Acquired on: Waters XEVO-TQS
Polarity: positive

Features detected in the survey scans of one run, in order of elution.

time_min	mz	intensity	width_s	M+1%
2.46	173.978	3.4e6	27	-
2.46	191.579	3.1e6	13	-
2.46	120.918	2.4e6	34	-
2.46	142.487	2.2e6	6	-
2.46	137.623	2.2e6	23	-
2.46	177.434	2.0e6	34	-
2.46	161.497	1.9e6	23	-
2.46	98.324	1.6e6	20	-
2.47	117.269	3.1e6	42	-
2.47	161.881	2.3e6	31	-
2.47	121.110	2.1e6	26	-
2.47	191.323	1.8e6	26	-
2.47	129.622	1.6e6	12	-
2.47	137.495	1.5e6	10	-
2.47	143.255	1.2e6	7	-
2.49	173.850	2.4e6	35	-
2.49	161.433	2.3e6	23	-
2.49	217.565	2.2e6	9	-
2.49	130.070	2.1e6	9	-
2.49	283.043	1.9e6	5	-
2.49	162.073	1.9e6	7	-
2.49	176.282	1.7e6	8	-
2.51	120.982	2.8e6	25	-
2.51	256.545	2.4e6	43	-
2.51	162.009	2.2e6	33	-
2.51	184.091	2.2e6	33	-
2.51	181.082	2.1e6	12	-
2.51	138.071	1.7e6	7	-
2.51	202.396	1.6e6	20	-
2.52	191.963	3.1e6	132	-
2.52	183.707	2.5e6	29	-
2.52	178.778	2.3e6	19	-
2.52	184.027	2.2e6	9	-
2.52	110.549	1.9e6	13	-
2.52	146.392	1.7e6	8	-
2.52	184.219	1.4e6	9	-
2.52	139.799	1.4e6	8	-
2.54	159.769	2.7e6	6	-
2.54	178.906	2.0e6	6	-
2.54	217.821	2.0e6	14	-
2.54	133.655	1.6e6	19	-
2.56	159.897	2.0e6	44	-
2.56	120.470	1.4e6	9	-
2.57	138.583	2.5e6	32	-
2.57	138.263	2.1e6	30	-
2.57	110.677	2.0e6	10	-
2.57	110.613	2.0e6	24	-
2.57	121.750	1.9e6	11	-
2.57	138.455	1.8e6	5	-
2.57	202.460	1.7e6	26	-
2.57	282.915	1.6e6	9	-
2.59	162.329	2.8e6	25	-
2.59	142.743	2.4e6	37	-
2.59	173.722	2.3e6	8	-
2.59	217.693	1.9e6	13	-
2.59	274.786	1.7e6	12	-
2.59	141.655	1.4e6	16	-
2.61	192.027	2.8e6	24	-
2.61	194.972	2.3e6	29	-
2.61	172.890	1.7e6	13	-
2.61	282.979	1.7e6	11	-
2.62	256.737	2.9e6	33	-
2.62	138.711	2.2e6	42	-
2.62	180.506	2.0e6	18	-
2.62	110.805	1.9e6	6	-
2.64	110.997	2.9e6	71	-
2.64	121.686	2.6e6	21	-
2.64	121.942	2.3e6	9	-
2.64	161.945	2.0e6	23	-
2.64	174.234	1.8e6	6	-
2.64	139.351	1.8e6	12	-
2.64	143.191	1.7e6	18	-
2.66	176.154	2.8e6	97	-
2.66	159.641	2.7e6	27	-
2.66	110.933	2.4e6	17	-
2.66	256.481	2.1e6	14	-
2.66	120.662	1.9e6	9	-
2.66	203.868	1.8e6	18	-
2.67	194.908	2.8e6	39	-
2.67	216.925	2.8e6	18	-
2.67	195.036	2.8e6	8	-
2.67	133.207	2.4e6	21	-
2.67	162.265	1.8e6	13	-
2.67	111.125	1.7e6	20	-
2.69	138.839	3.0e6	19	-
2.69	172.698	2.7e6	13	-
2.69	177.370	2.5e6	7	-
2.69	174.106	2.5e6	19	-
2.69	161.369	2.3e6	62	-
2.69	110.741	2.2e6	26	-
2.69	160.089	2.1e6	11	-
2.71	176.090	2.9e6	88	-
2.71	137.751	2.5e6	34	-
2.71	173.402	2.1e6	8	-
2.71	279.266	2.0e6	27	-
2.71	192.091	2.0e6	5	-
2.71	142.487	1.8e6	7	-
2.71	129.878	1.7e6	12	-
2.71	260.641	1.6e6	6	-
2.71	260.961	1.3e6	9	-
2.72	217.117	2.9e6	71	-
2.72	124.758	2.7e6	9	-
2.72	238.943	2.2e6	15	-
2.72	177.754	1.9e6	20	-
2.72	161.753	1.9e6	25	-
2.72	139.031	1.7e6	19	-
2.74	137.815	2.8e6	32	-
2.74	142.615	2.5e6	26	-
2.74	132.439	2.5e6	18	-
2.74	149.336	2.1e6	22	-
2.74	131.351	1.9e6	9	-
2.74	192.987	1.8e6	9	-
2.74	161.817	1.6e6	12	-
2.76	137.559	2.9e6	21	-
2.76	173.594	2.5e6	8	-
2.76	239.007	1.6e6	7	-
2.76	179.098	1.5e6	8	-
2.77	111.125	3.1e6	14	-
2.77	227.358	2.9e6	58	-
2.77	124.822	2.6e6	15	-
2.77	159.833	2.5e6	40	-
2.77	175.514	2.4e6	23	-
2.77	195.100	2.3e6	11	-
2.77	147.224	2.3e6	18	-
2.77	299.876	2.3e6	6	-
2.77	183.963	2.2e6	7	-
2.77	194.716	2.1e6	24	-
2.77	121.110	2.0e6	19	-
2.77	191.451	1.9e6	12	-
2.77	139.287	1.8e6	8	-
2.77	163.993	1.8e6	7	-
2.77	178.522	1.4e6	7	-
2.79	180.570	2.9e6	42	-
2.79	130.006	2.8e6	21	-
2.79	142.679	2.4e6	49	-
2.79	256.801	2.0e6	9	-
2.79	122.070	2.0e6	10	-
2.79	121.174	1.8e6	13	-
2.79	120.278	1.7e6	24	-
2.79	134.295	1.7e6	9	-
2.79	218.013	1.5e6	5	-
2.79	190.043	1.4e6	4	-
2.79	198.812	1.2e6	8	-
2.81	138.967	3.7e6	94	-
2.81	279.202	3.5e6	85	-
2.81	122.198	3.0e6	22	-
2.81	139.095	2.9e6	28	-
2.81	121.046	2.4e6	62	-
2.81	161.625	1.7e6	5	-
2.82	175.322	2.8e6	39	-
2.82	173.658	2.6e6	8	-
2.82	61.329	2.4e6	43	-
2.82	282.787	1.7e6	7	-
2.82	177.626	1.7e6	14	-
2.82	127.830	1.4e6	9	-
2.84	149.528	3.8e6	40	-
2.84	111.189	3.0e6	8	-
2.84	138.071	2.6e6	14	-
2.84	256.545	2.4e6	9	-
2.84	344.232	2.1e6	12	-
2.84	139.735	2.1e6	6	-
2.84	256.929	2.1e6	27	-
2.86	216.541	2.9e6	29	-
2.86	202.524	2.4e6	35	-
2.86	178.970	2.0e6	14	-
2.86	143.063	1.7e6	9	-
2.86	161.497	1.5e6	7	-
2.87	218.333	3.0e6	39	-
2.87	128.086	2.3e6	5	-
2.87	344.104	1.9e6	7	-
2.87	189.787	1.5e6	9	-
2.89	110.869	2.7e6	44	-
2.89	160.025	1.9e6	24	-
2.89	139.927	1.8e6	25	-
2.89	256.993	1.7e6	9	-
2.89	143.127	1.7e6	16	-
2.89	178.778	1.6e6	8	-
2.89	159.705	1.4e6	6	-
2.89	344.360	1.3e6	8	-
2.91	142.999	2.9e6	115	-
2.91	120.726	2.8e6	18	-
2.91	189.019	2.8e6	11	-
2.91	129.622	2.3e6	10	-
2.92	175.386	3.2e6	89	-
2.92	130.198	2.2e6	17	-
2.92	256.673	2.2e6	9	-
2.92	163.737	1.8e6	7	-
2.94	177.818	2.7e6	26	-
2.94	159.449	2.3e6	16	-
2.94	159.641	2.2e6	11	-
2.94	159.961	2.2e6	10	-
2.94	184.027	2.1e6	6	-
2.94	274.722	1.5e6	13	-
2.96	120.918	2.8e6	46	-
2.96	173.722	2.6e6	22	-
2.96	161.369	2.5e6	7	-
2.96	120.854	2.5e6	69	-
2.96	180.634	2.4e6	83	-
2.96	192.283	1.6e6	5	-
2.97	343.591	3.0e6	9	-
